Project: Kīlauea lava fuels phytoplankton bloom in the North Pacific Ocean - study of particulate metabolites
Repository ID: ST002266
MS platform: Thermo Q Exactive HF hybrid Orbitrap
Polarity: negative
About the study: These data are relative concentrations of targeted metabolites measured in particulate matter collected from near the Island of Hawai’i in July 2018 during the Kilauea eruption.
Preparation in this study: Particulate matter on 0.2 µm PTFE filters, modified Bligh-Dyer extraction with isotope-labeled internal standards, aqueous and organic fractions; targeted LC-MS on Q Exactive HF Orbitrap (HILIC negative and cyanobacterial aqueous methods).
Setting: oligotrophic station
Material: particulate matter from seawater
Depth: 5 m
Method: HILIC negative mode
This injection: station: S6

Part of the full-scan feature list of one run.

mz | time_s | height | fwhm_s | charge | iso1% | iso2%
250.9630 | 724 | 7.1e4 | 6 | - | - | -
78.9657 | 724 | 6.7e4 | 30 | - | - | -
118.0404 | 724 | 4.8e4 | 5 | - | - | -
214.0485 | 725 | 1.0e5 | 8 | - | - | -
352.0450 | 726 | 1.9e5 | 15 | - | - | -
350.0445 | 728 | 6.0e4 | 10 | - | - | -
391.0217 | 729 | 1.2e5 | 13 | - | - | -
61.1146 | 730 | 3.3e5 | 10 | - | - | -
346.0564 | 730 | 2.7e5 | 12 | - | - | -
61.0267 | 730 | 1.2e5 | 6 | - | - | -
87.0076 | 730 | 6.9e4 | 62 | - | - | -
139.0315 | 731 | 1.1e5 | 11 | - | - | -
152.9704 | 731 | 8.2e4 | 20 | - | - | -
112.9845 | 731 | 5.5e4 | 18 | - | - | -
150.9375 | 731 | 4.8e4 | 9 | - | - | -
209.9417 | 732 | 7.2e4 | 17 | - | - | -
172.9763 | 732 | 4.3e4 | 9 | - | - | -
208.9496 | 733 | 1.2e5 | 31 | - | - | -
131.0817 | 733 | 8.6e4 | 8 | - | - | -
174.0878 | 733 | 4.7e4 | 6 | - | - | -
101.0233 | 734 | 4.8e4 | 11 | - | - | -
60.9740 | 734 | 8.3e4 | 31 | - | - | -
250.9630 | 734 | 5.5e4 | 6 | - | - | -
77.9685 | 735 | 6.5e4 | 11 | - | - | -
227.7452 | 736 | 6.7e4 | 5 | - | - | -
207.9531 | 737 | 5.6e4 | 12 | - | - | -
209.9416 | 738 | 6.2e4 | 7 | - | - | -
84.0079 | 738 | 6.1e4 | 13 | - | - | -
117.9277 | 738 | 4.8e4 | 12 | - | - | -
213.0737 | 739 | 1.8e5 | 8 | - | - | -
85.0284 | 739 | 8.0e4 | 27 | - | - | -
194.9965 | 740 | 2.1e5 | 8 | - | - | -
61.0168 | 740 | 1.1e5 | 51 | - | - | -
205.9888 | 740 | 1.1e5 | 6 | - | - | -
175.0307 | 740 | 8.3e4 | 75 | - | - | -
89.0233 | 740 | 7.7e4 | 22 | - | - | -
256.2365 | 740 | 7.0e4 | 18 | - | - | -
208.9347 | 740 | 6.5e4 | 8 | - | - | -
154.9456 | 741 | 7.8e4 | 17 | - | - | -
214.0207 | 741 | 6.9e4 | 7 | - | - | -
98.0236 | 741 | 6.5e4 | 39 | - | - | -
219.9696 | 741 | 5.4e4 | 6 | - | - | -
61.1145 | 742 | 3.3e5 | 11 | - | - | -
60.8696 | 742 | 3.0e5 | 6 | - | - | -
203.9916 | 742 | 2.1e5 | 7 | - | - | -
244.0164 | 742 | 1.5e5 | 8 | - | - | -
188.0229 | 742 | 1.0e5 | 6 | - | - | -
202.0030 | 742 | 9.1e4 | 7 | - | - | -
60.9775 | 742 | 7.9e4 | 9 | - | - | -
284.2681 | 742 | 6.6e4 | 12 | - | - | -
114.9352 | 743 | 3.0e5 | 53 | - | - | -
335.0988 | 745 | 1.3e5 | 7 | - | - | -
154.9457 | 745 | 7.6e4 | 32 | - | - | -
227.7489 | 745 | 1.0e5 | 53 | - | - | -
134.9597 | 746 | 2.3e5 | 69 | - | - | -
61.0269 | 746 | 1.7e5 | 39 | - | - | -
270.0662 | 746 | 9.1e4 | 59 | - | - | -
110.9842 | 746 | 6.5e4 | 22 | - | - | -
283.6297 | 746 | 5.7e4 | 12 | - | - | -
399.1551 | 747 | 1.7e5 | 8 | - | - | -
170.8327 | 747 | 7.7e4 | 29 | - | - | -
60.9737 | 747 | 7.1e4 | 11 | - | - | -
391.1233 | 748 | 2.5e5 | 11 | - | - | -
214.0799 | 748 | 1.8e5 | 31 | - | - | -
388.1233 | 748 | 1.4e5 | 7 | - | - | -
341.1096 | 748 | 9.7e4 | 10 | - | - | -
113.9228 | 748 | 7.3e4 | 10 | - | - | -
433.1098 | 748 | 7.3e4 | 5 | - | - | -
355.1543 | 748 | 7.1e4 | 5 | - | - | -
377.1164 | 748 | 5.8e4 | 5 | - | - | -
375.1192 | 749 | 3.4e5 | 9 | - | - | -
78.9579 | 749 | 9.5e4 | 24 | - | - | -
411.0957 | 749 | 7.7e4 | 7 | - | - | -
209.9417 | 750 | 7.4e4 | 20 | - | - | -
208.9347 | 751 | 4.6e4 | 8 | - | - | -
61.0091 | 752 | 7.7e4 | 11 | - | - | -
115.0754 | 753 | 2.2e5 | 28 | - | - | -
60.9744 | 753 | 7.0e4 | 12 | - | - | -
218.9696 | 754 | 1.1e5 | 14 | - | - | -
250.9630 | 754 | 7.9e4 | 6 | - | - | -
429.1258 | 755 | 7.0e4 | 8 | - | - | -
136.9785 | 755 | 6.9e4 | 16 | - | - | -
83.0239 | 756 | 2.6e5 | 5 | - | - | -
109.0397 | 756 | 2.3e5 | 4 | - | - | -
227.7449 | 756 | 9.6e4 | 10 | - | - | -
172.0096 | 756 | 1.8e5 | 9 | - | - | -
61.1145 | 757 | 2.6e5 | 8 | - | - | -
157.9971 | 757 | 1.2e5 | 84 | - | - | -
76.9968 | 757 | 9.1e4 | 14 | - | - | -
237.0618 | 757 | 8.7e4 | 9 | - | - | -
61.0046 | 757 | 7.0e4 | 5 | - | - | -
147.0292 | 757 | 6.7e4 | 20 | - | - | -
189.9760 | 757 | 5.1e4 | 5 | - | - | -
264.9432 | 758 | 6.7e4 | 47 | - | - | -
114.9352 | 759 | 3.0e5 | 16 | - | - | -
85.0284 | 759 | 5.5e4 | 7 | - | - | -
131.0340 | 760 | 1.7e5 | 12 | - | - | -
250.9631 | 760 | 6.3e4 | 9 | - | - | -
311.3986 | 761 | 8.3e4 | 24 | - | - | -
150.9374 | 761 | 4.2e4 | 10 | - | - | -
